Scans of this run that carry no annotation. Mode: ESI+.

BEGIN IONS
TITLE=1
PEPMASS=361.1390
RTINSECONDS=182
134.099 6
164.948 3
168.084 6
183.089 4
195.100 4
198.090 3
199.128 4
211.125 4
215.034 4
215.123 4
223.088 4
224.093 3
225.098 12
226.106 3
241.099 8
242.105 9
255.111 4
256.124 8
269.124 3
271.147 10
283.106 5
284.117 11
288.112 3
297.091 4
299.076 6
299.139 100
300.144 12
301.120 3
314.070 3
325.112 8
326.126 5
343.081 3
343.129 50
344.137 3
345.140 3
361.140 69
END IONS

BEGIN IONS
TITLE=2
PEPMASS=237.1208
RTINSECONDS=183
123.042 4
123.079 5
126.039 4
127.034 6
135.083 4
136.922 5
137.069 8
148.081 3
149.066 6
150.088 4
158.951 4
161.042 4
163.110 3
164.099 5
175.052 2
177.012 6
178.126 4
184.162 5
191.118 91
192.083 3
192.118 10
193.095 3
213.918 2
237.121 100
END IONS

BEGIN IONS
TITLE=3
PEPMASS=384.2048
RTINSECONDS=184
125.058 9
133.085 12
137.056 11
159.100 10
185.934 9
195.027 11
200.087 15
209.002 9
209.116 9
233.131 14
235.984 14
279.083 10
285.106 8
293.076 14
295.191 9
298.053 10
315.094 10
316.904 10
320.163 9
323.116 10
324.126 12
328.098 9
351.172 9
351.198 9
360.959 8
361.229 13
363.683 9
363.968 13
365.115 10
373.707 8
381.035 10
381.185 9
382.055 8
384.208 100
END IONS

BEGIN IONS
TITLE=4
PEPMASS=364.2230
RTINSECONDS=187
84.078 14
115.078 29
117.090 18
123.113 30
124.087 20
143.093 49
153.078 16
155.000 16
159.065 35
165.019 15
181.944 18
183.150 45
184.132 18
202.110 38
203.113 16
216.071 19
223.109 14
228.118 17
233.038 20
233.076 19
247.023 24
248.063 15
250.156 83
253.058 19
257.160 74
258.166 37
261.063 14
265.060 20
280.121 15
294.128 16
298.114 15
300.140 22
305.123 19
323.204 21
342.155 27
364.224 100
END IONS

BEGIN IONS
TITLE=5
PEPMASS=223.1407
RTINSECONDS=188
84.082 17
84.961 17
97.968 19
108.053 11
122.021 12
123.073 14
134.098 11
139.043 15
153.056 10
154.074 9
159.967 9
165.083 12
171.070 17
177.015 18
177.088 14
180.012 8
181.100 13
181.983 8
183.150 13
191.070 13
192.070 12
194.997 14
195.051 10
202.125 14
205.052 17
211.130 100
212.095 25
220.131 71
END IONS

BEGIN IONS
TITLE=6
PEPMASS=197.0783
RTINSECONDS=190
79.054 1
84.024 2
94.038 3
99.043 2
119.085 2
123.054 3
124.974 3
136.067 3
137.054 3
137.131 3
139.961 2
156.970 2
158.004 3
168.097 3
174.977 2
180.044 3
181.090 3
197.078 100
END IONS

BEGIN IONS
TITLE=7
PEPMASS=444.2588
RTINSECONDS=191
81.071 8
98.057 5
102.089 5
123.115 8
130.088 5
159.063 11
165.091 5
166.060 4
173.074 9
192.094 5
193.135 5
198.961 4
205.084 4
211.121 6
216.122 31
224.953 4
229.079 5
230.141 23
231.063 5
231.144 5
237.160 6
242.137 4
249.058 4
252.917 4
276.931 5
278.951 5
329.088 6
349.976 5
351.050 4
353.201 5
390.040 5
392.117 5
408.138 5
425.789 4
442.267 5
444.259 100
END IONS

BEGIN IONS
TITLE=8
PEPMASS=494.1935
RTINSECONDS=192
123.054 25
132.074 26
136.109 26
166.087 26
174.091 35
175.091 32
179.050 25
197.107 24
225.081 24
227.115 44
269.122 36
272.111 28
277.131 34
285.121 32
299.104 71
300.045 24
315.133 29
318.165 30
323.173 35
357.151 58
372.140 31
375.232 26
377.130 28
379.985 38
407.480 30
436.186 33
439.237 27
461.168 28
462.986 31
468.214 38
478.197 50
485.094 25
485.188 25
491.790 35
492.164 27
494.195 100
END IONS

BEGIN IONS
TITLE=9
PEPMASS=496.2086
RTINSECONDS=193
117.015 8
120.079 8
121.104 11
140.104 8
152.072 13
170.080 8
171.064 7
174.088 8
197.103 8
224.112 8
243.108 10
270.107 7
272.947 8
273.120 9
297.120 12
300.110 7
321.194 13
322.201 12
323.115 7
345.719 8
356.129 7
361.009 8
386.079 7
390.188 8
410.178 8
422.211 7
441.177 7
443.157 8
461.087 7
464.137 7
468.216 24
478.197 14
480.237 7
488.803 9
494.194 19
496.211 100
END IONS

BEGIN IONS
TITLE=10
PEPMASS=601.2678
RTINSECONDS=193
167.078 5
183.099 3
210.082 4
212.095 5
224.105 27
225.104 19
226.107 4
227.122 15
228.120 8
239.115 11
240.088 6
241.095 9
254.100 4
255.112 100
256.116 17
257.122 5
267.112 6
268.115 4
283.106 10
284.123 5
285.122 40
286.125 11
299.137 14
300.145 17
301.119 79
301.152 27
302.118 5
302.157 6
321.128 4
333.145 4
351.143 5
366.157 4
375.142 5
393.149 4
411.160 6
601.267 97
END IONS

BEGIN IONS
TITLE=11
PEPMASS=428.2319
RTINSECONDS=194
89.058 18
99.079 11
121.103 9
123.042 11
133.085 17
144.070 11
179.098 12
181.047 9
182.064 10
185.099 13
188.102 11
195.972 11
225.041 10
229.069 11
236.919 12
239.125 9
240.909 9
276.154 10
293.086 9
310.002 9
311.087 11
340.114 9
340.225 11
349.069 11
355.876 11
369.909 12
375.218 9
384.742 13
393.072 13
402.949 11
417.237 24
421.176 9
425.716 9
426.160 18
426.211 11
428.228 100
END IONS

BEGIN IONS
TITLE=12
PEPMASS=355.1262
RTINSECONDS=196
123.039 1
198.053 1
206.008 2
230.073 1
267.080 1
279.111 4
280.110 2
296.089 1
297.120 1
323.100 43
324.104 6
341.112 2
353.162 1
353.197 2
355.127 100
END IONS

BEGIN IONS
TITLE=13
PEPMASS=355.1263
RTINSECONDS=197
105.055 2
127.054 2
133.047 1
155.066 1
173.077 3
181.085 3
188.112 1
193.188 2
194.033 2
195.100 2
197.105 2
208.986 2
209.041 2
224.847 2
227.112 2
245.050 1
247.084 2
248.028 2
254.210 2
255.119 1
275.060 2
278.930 1
279.114 4
281.110 3
297.120 4
301.118 2
323.100 46
324.090 3
332.948 2
335.116 2
335.226 2
340.200 1
352.891 2
353.201 4
353.226 4
355.128 100
END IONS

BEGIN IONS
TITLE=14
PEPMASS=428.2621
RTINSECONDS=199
87.043 16
89.057 100
97.069 10
101.021 13
102.067 29
104.992 12
119.089 11
121.065 13
133.081 28
137.017 11
140.068 14
141.087 12
160.093 14
162.053 12
162.090 11
174.122 13
175.097 36
183.068 12
193.094 15
199.130 16
229.113 10
235.136 14
236.043 13
262.070 14
302.113 11
344.989 11
358.135 16
359.082 14
363.067 11
363.259 13
370.927 10
373.047 12
385.129 14
389.109 18
393.016 13
426.164 19
END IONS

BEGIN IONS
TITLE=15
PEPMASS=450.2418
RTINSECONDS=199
89.059 20
112.080 8
127.036 10
133.077 8
147.073 9
154.086 9
157.098 9
159.025 11
162.942 9
166.092 9
175.117 7
179.026 8
183.083 11
194.093 8
221.136 7
222.919 9
223.100 7
235.163 9
267.104 11
281.143 14
293.093 11
321.212 9
332.914 7
345.073 7
351.031 10
351.071 8
372.683 12
373.194 8
393.149 11
400.069 8
407.173 9
413.057 9
415.188 9
417.733 8
433.687 8
450.244 100
END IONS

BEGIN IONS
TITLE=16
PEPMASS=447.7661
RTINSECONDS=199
86.095 47
91.054 47
109.099 60
121.060 43
122.067 45
139.075 44
144.075 72
147.114 57
148.074 57
150.056 44
172.086 48
182.054 63
188.102 51
191.011 53
193.056 44
221.118 60
266.008 56
271.769 59
283.177 100
293.147 44
301.105 64
303.043 51
305.160 45
317.009 56
329.074 48
332.107 61
351.208 57
352.896 53
358.928 55
391.093 44
399.014 51
405.018 45
418.236 56
428.267 55
445.237 51
446.223 53
END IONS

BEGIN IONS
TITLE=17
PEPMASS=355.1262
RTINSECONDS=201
279.111 8
323.099 100
324.104 13
353.189 2
355.127 55
END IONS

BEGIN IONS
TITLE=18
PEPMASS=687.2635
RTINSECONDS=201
84.042 3
136.077 4
157.059 3
213.101 5
217.118 3
226.105 3
227.146 4
247.966 5
255.112 3
263.151 3
279.110 10
280.112 4
301.116 7
323.103 38
339.072 4
341.032 3
346.149 3
354.895 4
355.127 100
356.137 18
360.034 4
377.094 4
421.018 4
425.131 3
443.063 4
497.746 4
498.254 4
520.763 4
522.713 4
535.111 3
548.994 4
580.168 4
648.271 4
652.171 4
672.187 8
676.675 4
END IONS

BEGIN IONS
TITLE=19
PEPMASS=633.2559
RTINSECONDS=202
150.971 10
169.098 9
191.082 8
205.128 8
225.993 11
235.093 9
242.098 10
255.112 27
271.105 13
283.109 17
285.170 9
286.027 9
294.108 10
298.139 12
301.117 100
302.091 11
313.085 10
325.203 8
333.143 10
357.085 12
369.183 9
397.111 15
462.967 9
477.078 9
502.066 10
534.083 9
541.213 15
551.154 25
553.163 16
564.802 12
575.700 9
596.836 10
597.270 14
613.250 9
625.676 13
631.241 12
END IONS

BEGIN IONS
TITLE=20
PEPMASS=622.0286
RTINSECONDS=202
84.081 3
86.100 3
106.047 7
129.099 5
133.013 3
152.070 4
165.941 3
181.084 3
226.916 4
228.910 3
239.953 3
245.934 5
246.917 3
253.099 3
254.926 3
274.933 8
281.225 3
289.947 5
312.902 3
329.953 4
329.977 5
331.959 4
350.207 3
351.958 4
371.962 3
381.212 3
407.181 3
413.979 3
451.054 3
455.987 3
464.181 3
475.994 3
540.005 15
558.022 7
598.582 5
622.031 100
END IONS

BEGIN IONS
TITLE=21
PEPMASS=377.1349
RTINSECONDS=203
110.071 8
135.094 11
136.075 11
149.069 10
155.031 14
162.088 9
163.090 22
174.056 11
179.047 8
183.041 8
183.102 8
190.084 8
197.083 9
205.097 8
213.000 8
217.055 8
222.103 8
237.035 8
241.097 8
244.111 11
254.089 8
259.107 16
261.993 9
280.093 9
298.104 8
299.102 16
313.134 8
317.114 14
318.110 9
336.164 8
341.114 19
357.221 8
359.119 13
375.239 10
375.323 9
377.136 100
END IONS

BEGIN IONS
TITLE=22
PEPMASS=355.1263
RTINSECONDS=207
279.111 7
297.128 3
323.100 100
324.105 15
355.127 87
END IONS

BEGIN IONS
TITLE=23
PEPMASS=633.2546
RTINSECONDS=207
129.069 4
135.004 3
164.073 3
167.025 3
180.084 3
185.119 4
189.049 2
190.033 3
198.089 5
212.099 3
213.100 4
215.109 3
225.106 4
227.114 8
237.105 3
240.088 6
241.100 7
242.150 2
255.113 54
256.108 3
269.098 3
283.104 4
299.105 3
301.117 100
302.124 18
303.138 3
306.123 2
329.106 2
352.157 3
353.970 3
413.261 3
489.047 3
541.179 3
549.617 3
566.065 3
599.222 4
END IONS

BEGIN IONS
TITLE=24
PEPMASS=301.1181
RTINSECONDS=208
167.080 2
168.078 4
183.093 2
197.032 2
197.069 5
198.077 6
210.089 4
211.086 3
212.092 12
213.103 4
214.106 3
222.101 3
225.102 3
226.070 4
226.107 3
227.117 6
240.092 12
241.098 41
255.112 32
283.109 100
284.111 18
285.110 2
299.136 9
301.119 59
END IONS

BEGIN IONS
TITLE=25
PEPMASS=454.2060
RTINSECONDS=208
86.078 7
86.096 12
129.023 8
129.101 8
131.108 11
168.065 6
205.093 7
227.960 7
241.092 8
253.061 7
268.121 5
278.176 100
279.092 7
279.177 17
280.197 8
280.850 6
281.232 5
283.152 7
293.181 7
305.949 12
309.168 7
317.163 9
321.202 6
332.198 10
335.147 7
337.196 8
354.870 7
370.913 9
397.205 8
407.172 9
418.197 6
424.154 8
435.217 6
437.413 6
452.197 9
454.207 7
END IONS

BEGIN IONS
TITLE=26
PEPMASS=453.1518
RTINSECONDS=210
84.080 10
117.995 9
125.092 10
154.064 24
160.071 9
169.080 14
170.095 10
181.074 10
185.106 9
190.081 9
199.085 13
199.126 8
200.089 10
210.806 8
211.088 20
213.115 11
225.102 22
229.988 12
237.113 21
241.104 16
241.142 15
269.087 8
270.123 10
283.086 10
284.897 9
285.125 51
286.132 36
287.139 14
307.187 12
339.035 11
351.120 9
361.150 10
364.759 9
387.155 10
393.127 27
453.150 100
END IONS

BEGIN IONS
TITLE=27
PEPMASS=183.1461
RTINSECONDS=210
84.958 13
89.038 12
95.016 16
97.966 39
102.968 10
109.026 14
113.961 13
114.961 13
119.084 23
123.079 28
124.083 37
124.120 14
125.979 7
131.000 11
137.136 9
141.961 60
142.019 16
142.938 10
144.006 10
149.053 14
153.137 12
156.139 60
156.968 11
157.142 31
159.969 32
164.025 12
164.108 10
167.108 21
177.959 18
177.979 27
178.071 18
179.023 22
183.145 100
END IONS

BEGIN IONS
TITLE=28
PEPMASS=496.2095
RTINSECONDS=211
84.044 13
89.060 17
131.070 12
144.073 13
146.055 16
151.103 14
159.033 15
176.087 13
176.118 13
177.114 25
199.128 13
207.102 17
214.109 15
218.966 13
221.134 20
222.110 16
237.074 15
247.126 13
266.169 13
284.111 13
290.129 12
300.144 27
349.139 13
362.146 15
377.168 19
378.172 17
378.973 14
384.167 13
389.010 12
405.163 12
409.179 16
443.888 16
450.198 29
468.208 21
478.196 26
496.208 100
END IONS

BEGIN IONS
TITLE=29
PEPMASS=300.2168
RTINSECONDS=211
85.027 15
86.034 14
95.082 9
112.990 11
118.086 11
119.086 10
132.941 10
133.059 8
139.070 11
139.109 20
157.098 9
158.056 12
159.018 9
167.973 8
172.131 10
175.042 11
178.061 10
181.074 11
182.098 12
196.072 10
199.122 9
203.019 11
211.119 9
214.110 9
215.022 9
219.075 9
221.042 10
223.066 9
233.010 9
241.147 13
248.031 9
257.066 9
281.237 14
283.107 12
283.175 8
300.218 100
END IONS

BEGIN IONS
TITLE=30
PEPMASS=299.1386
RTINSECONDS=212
83.979 7
85.025 8
111.118 6
147.118 8
150.101 8
161.095 8
165.129 10
179.105 8
181.085 8
196.107 6
197.107 7
202.106 6
210.093 7
211.083 11
211.133 9
213.037 7
213.066 11
224.085 9
225.099 7
230.123 6
237.113 18
239.113 19
240.120 11
241.072 10
241.144 10
244.083 8
254.117 10
255.106 7
257.042 8
267.020 7
271.145 18
273.154 9
275.260 10
281.059 7
285.138 9
299.141 100
END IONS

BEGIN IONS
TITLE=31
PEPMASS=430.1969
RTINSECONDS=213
116.069 15
125.024 9
134.008 8
136.075 29
154.044 9
161.098 8
183.092 9
194.093 22
196.075 8
198.130 8
200.114 13
210.085 7
212.106 14
213.102 16
223.092 9
227.120 30
233.075 8
238.086 18
241.092 11
249.100 8
255.112 79
256.115 26
267.063 9
269.136 8
283.106 100
284.111 20
306.142 11
325.198 8
369.191 13
381.142 12
387.054 8
398.172 49
399.173 32
427.174 8
428.167 8
428.209 10
END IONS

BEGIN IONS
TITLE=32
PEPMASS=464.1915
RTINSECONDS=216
115.054 2
122.037 3
137.059 13
160.054 2
161.057 3
175.076 2
188.047 2
203.070 67
204.078 6
279.124 2
288.160 100
289.162 21
290.174 6
379.100 2
448.160 2
464.193 54
END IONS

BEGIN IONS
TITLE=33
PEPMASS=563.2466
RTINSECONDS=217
129.105 14
132.104 10
137.073 11
161.095 14
199.024 31
207.014 11
216.052 11
217.036 21
230.090 15
234.854 11
239.122 12
242.063 13
272.851 11
297.011 10
324.873 14
331.091 12
339.017 17
347.226 11
355.116 11
361.079 12
369.136 10
387.217 58
393.005 11
399.194 11
400.125 12
414.124 18
421.073 13
464.260 13
471.185 11
487.182 11
505.090 11
508.134 11
538.128 12
561.276 13
561.321 18
563.255 100
END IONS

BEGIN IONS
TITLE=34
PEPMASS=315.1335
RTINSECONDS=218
97.078 6
119.085 5
154.061 5
164.114 5
167.072 6
184.071 5
185.105 6
186.099 5
192.981 5
197.207 5
198.074 6
199.123 19
200.106 11
209.075 6
210.093 5
211.089 9
212.092 17
213.099 7
214.121 7
226.112 6
227.118 92
228.125 9
229.132 6
240.091 8
253.140 9
255.112 57
269.129 36
270.129 5
271.207 7
283.111 11
284.812 5
287.140 85
288.138 6
297.126 48
299.135 5
315.135 100
END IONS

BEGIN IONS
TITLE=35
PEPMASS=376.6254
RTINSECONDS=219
93.070 16
95.084 22
99.046 16
106.986 20
151.988 35
152.993 100
153.981 20
154.081 19
185.109 16
198.110 18
203.069 16
209.066 20
216.031 19
219.123 17
223.084 22
227.078 37
237.098 16
252.105 52
260.005 19
262.007 18
267.180 22
280.140 18
281.117 16
283.108 16
297.089 16
307.116 19
321.135 19
323.093 39
324.102 16
330.152 46
331.163 18
368.128 20
374.144 17
END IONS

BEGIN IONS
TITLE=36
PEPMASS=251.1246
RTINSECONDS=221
81.071 4
99.078 3
115.965 4
130.063 3
136.957 4
141.020 4
147.961 4
153.091 3
161.060 5
162.975 3
176.915 5
188.927 5
189.011 2
193.043 3
205.159 3
207.018 5
207.177 3
209.031 2
209.113 5
217.022 4
219.085 4
219.137 3
230.002 3
232.931 3
238.113 4
251.124 100
END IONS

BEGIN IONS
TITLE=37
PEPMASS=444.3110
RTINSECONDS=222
80.949 9
133.179 9
157.079 8
163.107 8
173.094 8
173.994 8
177.111 7
187.004 10
193.072 9
196.101 8
211.063 8
243.100 8
244.112 9
249.009 8
253.143 11
261.111 7
268.814 7
271.141 7
271.175 7
274.146 9
279.126 8
284.979 9
297.082 8
299.137 44
310.173 8
313.154 15
323.011 7
336.112 9
341.051 10
350.981 8
385.199 14
386.204 7
401.092 9
402.269 7
425.137 7
444.308 100
END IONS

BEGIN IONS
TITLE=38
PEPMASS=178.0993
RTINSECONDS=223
86.059 7
97.028 8
126.097 18
126.998 9
130.999 5
134.010 6
135.112 7
139.062 6
142.025 7
142.122 10
150.021 5
155.970 5
159.992 5
162.071 9
178.099 100
END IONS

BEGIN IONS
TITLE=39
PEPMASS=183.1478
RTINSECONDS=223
84.958 16
96.970 23
97.968 9
112.954 11
114.936 14
114.953 10
121.102 13
123.116 12
124.081 12
130.969 14
132.026 5
137.057 16
137.982 8
140.963 10
141.960 55
154.990 10
155.974 8
156.135 43
159.969 100
161.064 16
164.119 7
167.094 12
177.952 10
181.104 14
183.148 12
END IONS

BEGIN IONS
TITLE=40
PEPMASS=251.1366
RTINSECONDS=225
106.990 8
116.074 10
116.981 8
123.116 10
124.085 6
125.905 4
126.042 7
137.071 35
145.103 6
147.118 8
150.077 6
161.070 8
165.008 8
165.041 3
175.073 8
191.068 6
191.103 4
202.103 4
205.134 46
206.085 12
206.139 10
215.990 5
227.055 7
241.159 5
251.139 100
END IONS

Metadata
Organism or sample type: Homo sapiens
Mass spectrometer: maXis 4G
Preparation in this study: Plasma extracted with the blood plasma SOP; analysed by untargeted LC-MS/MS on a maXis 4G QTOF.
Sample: material: blood plasma; clinical group: healthy
Title: Nobel twin study blood plasma
Repository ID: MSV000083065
